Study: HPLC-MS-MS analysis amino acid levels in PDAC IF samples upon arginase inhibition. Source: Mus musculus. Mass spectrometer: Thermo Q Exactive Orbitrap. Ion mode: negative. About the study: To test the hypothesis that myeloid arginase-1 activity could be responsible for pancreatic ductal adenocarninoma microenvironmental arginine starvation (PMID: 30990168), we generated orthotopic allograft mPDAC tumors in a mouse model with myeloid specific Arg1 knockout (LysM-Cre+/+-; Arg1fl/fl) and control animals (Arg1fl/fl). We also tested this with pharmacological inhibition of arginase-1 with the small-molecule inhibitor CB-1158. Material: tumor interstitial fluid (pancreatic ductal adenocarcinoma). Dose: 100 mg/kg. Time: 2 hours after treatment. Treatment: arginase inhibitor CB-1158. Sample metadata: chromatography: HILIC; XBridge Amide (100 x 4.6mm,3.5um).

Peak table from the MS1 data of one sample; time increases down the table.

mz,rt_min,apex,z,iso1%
454.2926,5.59,1.2e5,-,-
210.9317,5.59,9.3e4,-,-
335.0907,5.59,7.7e4,-,-
321.1014,5.59,6.7e4,-,-
375.1852,5.59,6.3e4,-,-
192.9907,5.59,5.2e4,-,-
253.0753,5.59,4.6e4,-,-
188.9728,5.59,4.2e4,-,-
135.0393,5.59,4.2e4,-,-
250.9816,5.59,4.1e4,-,-
383.0027,5.59,4.0e4,-,-
323.0778,5.59,3.8e4,-,-
190.9702,5.59,3.5e4,-,-
212.9874,5.59,3.5e4,-,-
120.0568,5.59,3.2e4,-,-
357.1748,5.59,3.2e4,-,-
159.9924,5.59,2.5e4,-,-
209.9344,5.59,2.4e4,-,-
237.0083,5.59,2.4e4,-,-
255.2468,5.59,2.3e4,-,-
242.1762,5.62,2.7e5,1,13
116.0517,5.62,7.2e4,-,-
401.2414,5.62,6.5e4,-,-
286.0488,5.62,4.2e4,-,-
132.9545,5.62,3.7e4,-,-
247.1341,5.62,3.5e4,-,-
207.0388,5.62,3.0e4,-,-
71.0503,5.62,2.8e4,-,-
65.0162,5.62,2.8e4,-,-
337.0878,5.62,2.7e4,-,-
420.3317,5.62,2.4e4,-,-
398.2667,5.64,1.2e5,1,21
115.0368,5.64,7.9e4,-,-
217.0482,5.64,7.8e4,-,-
156.9978,5.64,7.1e4,-,-
117.9968,5.64,6.3e4,-,-
141.0116,5.64,6.1e4,-,-
126.0327,5.64,5.2e4,-,-
299.0522,5.64,3.6e4,-,-
143.9916,5.64,3.6e4,-,-
99.0199,5.64,2.7e4,-,-
119.0316,5.64,2.6e4,-,-
135.9452,5.64,2.4e4,-,-
136.9915,5.66,6.5e5,-,-
464.3152,5.66,3.5e5,1,22
309.0617,5.66,2.7e5,1,14
391.2858,5.66,2.3e5,1,20
145.0871,5.66,1.7e5,-,-
451.3070,5.66,1.0e5,1,29
175.0977,5.66,8.5e4,-,-
208.9755,5.66,5.9e4,-,-
233.0217,5.66,5.7e4,-,-
141.0114,5.66,5.7e4,-,-
362.0887,5.66,4.0e4,-,-
418.0175,5.66,3.5e4,-,-
334.0563,5.66,3.1e4,-,-
399.0071,5.66,2.7e4,-,-
285.2073,5.66,2.3e4,-,-
235.9971,5.66,2.3e4,-,-
89.0475,5.66,2.1e4,-,-
120.0204,5.66,2.1e4,-,-
159.0858,5.66,1.9e4,-,-
332.0593,5.69,8.1e4,-,-
356.1039,5.69,6.2e4,-,-
418.1716,5.69,4.7e4,-,-
91.0554,5.69,2.1e4,-,-
441.2419,5.71,9.0e4,-,-
259.0224,5.71,4.9e4,-,-
420.1694,5.71,4.7e4,-,-
223.1705,5.71,3.9e4,-,-
319.1038,5.71,2.7e4,-,-
443.2391,5.71,2.6e4,-,-
140.0355,5.71,2.4e4,-,-
208.9992,5.71,2.4e4,-,-
287.1867,5.71,2.3e4,-,-
146.0461,5.71,2.1e4,-,-
208.9046,5.71,1.9e4,-,-
465.2863,5.74,6.6e5,1,26
462.2995,5.74,2.1e5,-,-
405.2653,5.74,9.1e4,1,39
211.0012,5.74,7.6e4,-,-
419.2212,5.74,5.7e4,-,-
405.2056,5.74,5.7e4,-,-
329.2337,5.74,4.7e4,-,-
169.0872,5.74,4.7e4,-,-
299.1137,5.74,3.4e4,-,-
227.1289,5.74,3.0e4,-,-
293.1759,5.74,2.9e4,-,-
142.0873,5.74,2.7e4,-,-
255.2190,5.74,2.6e4,-,-
119.0394,5.74,2.2e4,-,-
104.0353,5.74,2.1e4,-,-
383.2444,5.76,5.3e5,-,-
311.2230,5.76,4.6e5,1,19
333.1195,5.76,2.7e5,1,15
208.9777,5.76,6.1e4,-,-
187.0614,5.76,4.5e4,-,-
147.0453,5.76,3.6e4,-,-
213.0120,5.76,3.5e4,-,-
241.1059,5.76,2.9e4,-,-
